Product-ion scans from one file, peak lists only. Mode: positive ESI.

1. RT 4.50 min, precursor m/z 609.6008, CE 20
609.6016,45 / 603.5963,5 / 571.5954,6 / 543.4266,5 / 528.9152,5
528.5802,13 / 528.2458,18 / 504.5656,5 / 456.4485,4 / 444.1423,4
373.1381,6 / 355.0706,13 / 347.7175,5 / 316.1142,22 / 246.0806,9
245.0771,100 / 220.1290,6 / 218.0847,5 / 217.0821,71 / 199.0717,5
178.2147,7 / 152.0702,5 / 117.0877,5 / 88.0393,7 / 87.9875,3
71.0232,3

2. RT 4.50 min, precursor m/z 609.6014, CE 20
609.6003,42 / 603.9343,6 / 588.3181,6 / 528.5817,12 / 528.2458,16
504.5677,10 / 459.8528,6 / 373.1328,6 / 364.7125,4 / 355.0710,12
325.3894,6 / 316.1144,20 / 245.0768,100 / 231.7535,6 / 220.1295,18
217.0820,54 / 199.0717,6 / 181.0609,5 / 178.2289,9 / 175.1198,9
137.0460,7 / 102.1158,6 / 98.0536,5 / 86.9961,6

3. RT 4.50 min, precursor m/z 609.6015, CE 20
609.6019,56 / 603.9296,5 / 603.5973,4 / 565.2561,4 / 542.5400,4
533.8792,4 / 528.5792,10 / 528.2453,15 / 527.2653,5 / 522.2407,4
504.5635,4 / 415.1522,4 / 393.7145,6 / 373.1357,10 / 355.0703,13
316.1139,26 / 314.6778,4 / 247.0831,4 / 246.0797,7 / 245.0769,100
235.0377,4 / 220.1289,5 / 217.0820,65 / 199.0723,4 / 175.1191,6
166.0726,6 / 165.1868,4 / 100.0570,4

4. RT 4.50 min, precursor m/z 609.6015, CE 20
609.6014,52 / 603.9304,5 / 603.6005,7 / 571.2583,3 / 528.9152,4
528.5818,10 / 528.2450,21 / 526.7645,5 / 504.9027,4 / 504.5652,4
423.0709,6 / 393.7149,4 / 383.1003,3 / 373.1363,9 / 355.0713,4
316.1135,19 / 308.0918,8 / 246.0800,7 / 245.0769,100 / 231.0743,3
220.1295,4 / 218.0852,4 / 217.0821,64 / 199.0712,7 / 181.0608,4
175.1189,5 / 166.0729,4 / 88.0393,7

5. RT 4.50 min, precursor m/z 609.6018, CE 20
609.6021,56 / 603.5961,9 / 571.2601,5 / 565.9048,3 / 528.5797,18
528.2469,10 / 512.1045,5 / 478.2737,5 / 391.3791,4 / 373.1362,11
355.0693,9 / 342.2574,5 / 338.7871,4 / 335.7454,5 / 316.1139,21
297.3641,5 / 256.2106,5 / 246.0801,6 / 245.0769,100 / 231.0746,7
217.0821,61 / 199.0703,5 / 188.9110,5 / 181.0612,5 / 178.2261,8
175.1194,6 / 174.1064,5 / 163.9426,5

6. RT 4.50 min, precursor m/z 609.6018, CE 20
609.6017,56 / 603.9387,4 / 572.8897,4 / 565.5888,4 / 529.2827,4
528.5788,7 / 528.2470,7 / 502.6035,4 / 452.7901,3 / 355.0707,13
317.1192,4 / 316.1145,22 / 314.3080,4 / 301.9421,4 / 293.9922,4
293.8558,4 / 251.0773,6 / 246.0805,8 / 245.0768,100 / 220.1290,11
218.0854,4 / 217.0820,66 / 199.0705,6 / 187.1128,4 / 181.0606,6
179.8946,4 / 175.1187,9 / 137.0460,4

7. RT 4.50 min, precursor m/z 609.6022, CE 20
609.6010,53 / 603.9319,8 / 603.5968,9 / 533.9876,5 / 528.9178,6
528.5810,13 / 528.2471,12 / 500.8909,5 / 479.2499,5 / 434.1218,7
373.1365,5 / 355.0698,10 / 316.1143,20 / 308.0908,12 / 246.0804,6
245.0769,100 / 237.2351,6 / 237.2213,3 / 217.1026,3 / 217.0819,61
216.0839,4 / 199.0718,6 / 181.0607,5 / 179.1329,4 / 175.1186,7
158.9947,5 / 100.1384,4 / 81.0676,5

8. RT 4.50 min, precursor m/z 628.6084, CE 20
628.6087,71 / 622.9355,7 / 617.2697,4 / 547.5891,7 / 547.2543,15
530.8820,4 / 523.9089,4 / 523.5741,8 / 505.3436,4 / 422.2282,5
373.1341,5 / 365.9022,4 / 362.7083,4 / 348.1506,5 / 343.1923,6
316.1143,19 / 303.0937,5 / 265.9121,4 / 254.1454,3 / 245.0770,100
218.0853,6 / 217.0821,56 / 199.0718,5 / 181.0604,4 / 123.0117,3
88.0394,4 / 74.8864,5 / 50.8997,2

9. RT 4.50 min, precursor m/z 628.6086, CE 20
628.6093,98 / 622.9414,7 / 622.6070,8 / 555.7766,3 / 547.9214,3
547.5878,12 / 547.2521,15 / 541.2510,3 / 523.5755,3 / 504.5676,4
467.2114,3 / 422.2269,6 / 387.3578,3 / 383.7617,3 / 373.1355,7
348.9477,3 / 343.1910,4 / 316.1147,21 / 276.1771,3 / 246.0810,5
245.0772,100 / 237.0389,3 / 217.0822,60 / 199.0723,3 / 181.0610,3
178.2263,5 / 126.9197,3 / 88.0396,5

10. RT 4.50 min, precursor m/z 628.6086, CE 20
628.6089,55 / 622.9412,6 / 622.6066,4 / 590.2693,3 / 555.2798,3
547.9197,4 / 547.5894,6 / 547.2523,13 / 524.2435,2 / 523.9061,2
493.1331,2 / 461.1668,2 / 447.6545,2 / 373.1363,6 / 347.3588,2
342.0145,2 / 334.8895,3 / 317.1169,3 / 316.1141,19 / 286.1039,4
246.0805,7 / 245.0771,100 / 218.0858,4 / 217.0821,59 / 199.0718,7
188.0608,2 / 181.0607,5 / 88.0394,6

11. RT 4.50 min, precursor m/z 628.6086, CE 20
628.6088,61 / 622.6058,6 / 616.9425,5 / 560.1437,4 / 547.9230,4
547.5871,6 / 547.2531,13 / 534.4050,4 / 523.9062,4 / 523.5753,5
422.2255,7 / 396.1789,4 / 373.1364,7 / 323.9782,2 / 316.1137,25
294.9482,3 / 289.2968,4 / 246.0799,8 / 245.0770,100 / 244.9832,4
236.1304,4 / 217.0821,57 / 181.0608,4 / 164.9782,4 / 88.0394,4
86.0836,3 / 74.0231,2 / 51.9724,4

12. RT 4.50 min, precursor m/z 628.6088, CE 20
628.6096,40 / 626.4664,2 / 625.9783,2 / 623.2732,6 / 622.9374,4
616.9296,3 / 600.6165,3 / 549.3237,2 / 547.5865,11 / 547.2522,14
523.9094,3 / 523.5739,3 / 461.1707,3 / 422.2259,3 / 373.1353,5
343.1909,3 / 317.1178,3 / 316.1144,22 / 286.1039,4 / 246.0802,8
245.0770,100 / 218.0859,5 / 217.0823,61 / 199.0715,7 / 181.0609,6
178.2262,4 / 88.0394,4 / 80.8700,2

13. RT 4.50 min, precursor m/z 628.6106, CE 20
628.6099,81 / 623.2743,3 / 616.6021,3 / 556.7592,3 / 555.2778,3
547.9225,3 / 547.5873,16 / 547.2524,16 / 523.9064,2 / 523.5760,4
422.2265,7 / 392.9384,3 / 391.1392,3 / 373.1362,7 / 343.1917,5
332.8391,3 / 317.1171,3 / 316.1146,24 / 286.1041,3 / 246.0814,11
245.0773,100 / 227.1038,3 / 218.0865,3 / 217.0824,58 / 199.0719,5
181.0613,4 / 88.0397,2 / 86.0149,2

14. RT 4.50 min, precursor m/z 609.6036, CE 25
583.5587,5 / 528.5776,6 / 528.2462,8 / 522.2413,6 / 504.5676,8
491.2970,6 / 433.8052,6 / 408.2210,6 / 316.1148,20 / 249.0857,6
245.0775,100 / 244.2818,5 / 220.1288,5 / 218.0864,6 / 217.0824,71
199.0716,17 / 181.0610,7 / 178.9170,5 / 175.1190,6 / 164.0951,4
162.8772,6 / 137.0459,8 / 122.0234,5 / 107.9077,3 / 79.9633,6
65.0157,5

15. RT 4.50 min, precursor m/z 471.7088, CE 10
471.7082,100 / 467.9521,1 / 467.7069,3 / 467.4564,6 / 467.2049,5
454.1714,1 / 403.1355,1 / 343.6584,1 / 316.1145,4 / 314.9621,1
286.8596,1 / 257.2387,1 / 246.0795,2 / 245.0768,22 / 227.1021,1
217.0822,11 / 196.0115,1 / 169.0369,1 / 142.8205,1 / 74.8765,1
71.0744,1

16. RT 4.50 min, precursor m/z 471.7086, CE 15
471.7085,88 / 467.7081,7 / 467.4556,18 / 467.2060,12 / 457.2277,6
454.1672,8 / 454.0716,8 / 438.9501,7 / 436.8831,7 / 417.6623,5
410.9444,6 / 392.9711,6 / 392.0320,5 / 318.3213,7 / 316.1146,11
246.0802,8 / 245.0768,100 / 242.1343,5 / 227.1024,9 / 217.0821,71
212.9453,4 / 199.0717,9 / 190.8491,6 / 181.0606,9 / 178.8713,5
163.8136,6 / 125.9380,4 / 101.8970,4

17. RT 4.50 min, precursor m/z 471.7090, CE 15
471.7076,68 / 467.7083,10 / 467.4583,14 / 467.2062,15 / 463.4478,6
463.1991,8 / 462.9526,7 / 462.7030,7 / 450.4846,5 / 447.6912,5
429.3872,5 / 428.6640,5 / 420.1726,5 / 401.9833,5 / 316.1139,18
302.0133,5 / 251.9624,4 / 246.0803,8 / 245.0769,100 / 238.0665,5
221.9610,3 / 217.0819,83 / 193.8569,6 / 181.0606,8 / 152.0704,7
139.8754,5 / 116.9700,3 / 114.0664,5

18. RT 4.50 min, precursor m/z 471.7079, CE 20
471.7090,6 / 469.5517,4 / 467.4571,6 / 467.2063,5 / 463.2003,4
462.9509,5 / 458.6987,4 / 454.1720,4 / 445.6969,4 / 445.4481,3
422.2239,4 / 410.9797,3 / 406.4404,3 / 343.1905,4 / 316.1138,9
298.1020,3 / 256.0919,3 / 246.0802,7 / 245.0770,82 / 218.0855,6
217.0820,100 / 199.0716,16 / 185.0557,3 / 183.0768,3 / 181.0613,14
155.0817,3 / 129.0662,4 / 88.0393,8

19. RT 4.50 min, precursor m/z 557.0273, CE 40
321.0284,7 / 313.0229,12 / 303.0162,5 / 295.0120,6 / 285.0285,12
268.9631,5 / 267.0181,9 / 266.9847,25 / 261.0281,15 / 251.0074,5
248.9740,100 / 247.0282,6 / 243.0174,35 / 232.9973,11 / 230.9633,65
229.0167,6 / 225.0074,11 / 214.9859,10 / 212.9529,7 / 189.0072,69
186.9916,5 / 185.0122,33 / 170.9966,65 / 167.0015,28 / 152.9858,13
144.9807,7 / 70.0651,6 / 56.9648,8

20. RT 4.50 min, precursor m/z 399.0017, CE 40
355.0759,4 / 292.9759,4 / 290.9964,3 / 285.0153,4 / 282.9906,3
276.9799,7 / 275.0017,4 / 267.0982,18 / 264.9797,12 / 261.9569,5
259.9773,2 / 258.9917,2 / 252.0193,4 / 249.9566,3 / 243.0038,2
225.9562,3 / 222.9695,11 / 208.9535,8 / 206.9749,3 / 196.9899,7
181.9666,4 / 168.9588,2 / 151.0394,100 / 144.0660,4 / 128.9636,5
97.0286,3 / 90.9478,2 / 84.0810,4

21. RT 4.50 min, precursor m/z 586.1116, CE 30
410.0793,3 / 382.0217,4 / 278.0108,2 / 277.0265,5 / 266.0106,6
225.0032,7 / 224.0000,100

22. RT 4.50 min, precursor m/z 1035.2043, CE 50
278.0082,5 / 266.0081,6 / 265.0003,4 / 242.0080,3 / 225.0030,5
223.9974,100 / 206.9947,3 / 205.9867,4 / 134.0566,32

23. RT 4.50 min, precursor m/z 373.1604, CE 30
332.0447,7 / 329.0894,5 / 327.1114,20 / 313.0971,7 / 312.1123,6
309.1016,6 / 300.1122,7 / 285.1023,10 / 283.1224,16 / 281.1071,4
257.1062,4 / 225.0075,5 / 222.0059,11 / 221.0023,27 / 197.0369,55
196.0334,83 / 178.0492,4 / 176.0695,4 / 169.0747,4 / 160.9806,4
153.0725,10 / 152.0693,100 / 141.0168,4 / 136.0378,8 / 134.0586,7
116.9908,17 / 104.9907,18 / 62.9798,7

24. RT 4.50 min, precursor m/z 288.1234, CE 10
288.1810,3 / 288.1433,16 / 288.1237,100

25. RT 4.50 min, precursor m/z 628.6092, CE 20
628.6092,71 / 622.9392,4 / 622.6056,5 / 555.2763,2 / 547.9211,3
547.5868,11 / 547.2527,16 / 523.9077,2 / 523.5737,4 / 460.1678,2
422.2258,5 / 373.1359,7 / 343.1911,3 / 317.1175,2 / 316.1143,24
286.1038,3 / 246.0807,7 / 245.0771,100 / 218.0857,3 / 217.0822,56
199.0716,5 / 181.0610,4 / 88.0396,3

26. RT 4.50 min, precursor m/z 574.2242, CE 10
248.1317,6 / 247.1281,100

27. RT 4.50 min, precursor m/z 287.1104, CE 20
287.1105,100 / 269.1902,1 / 259.0749,1 / 198.0223,1 / 193.0473,1

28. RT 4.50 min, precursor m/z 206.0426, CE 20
206.0427,100 / 188.1184,1 / 188.0919,1 / 188.0710,2 / 182.9713,3
178.0865,2 / 177.9674,5 / 164.9602,1 / 164.0789,1 / 164.0063,1
163.0028,1 / 160.0759,1 / 145.9956,1 / 144.9922,1 / 138.9812,16
137.9835,1 / 135.9567,1 / 134.9862,2 / 134.9615,2 / 120.9707,9
119.9731,3 / 116.9756,1 / 116.0531,4 / 109.0762,1 / 93.9596,1
90.9717,3 / 84.9598,1 / 72.9611,3

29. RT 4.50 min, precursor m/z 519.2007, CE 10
193.1082,5 / 192.1045,100 / 175.0779,14

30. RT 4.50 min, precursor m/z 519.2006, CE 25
193.1081,3 / 192.1045,55 / 176.0815,5 / 175.0779,100 / 115.0744,4
69.0689,2

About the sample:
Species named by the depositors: Homo sapiens
Dataset: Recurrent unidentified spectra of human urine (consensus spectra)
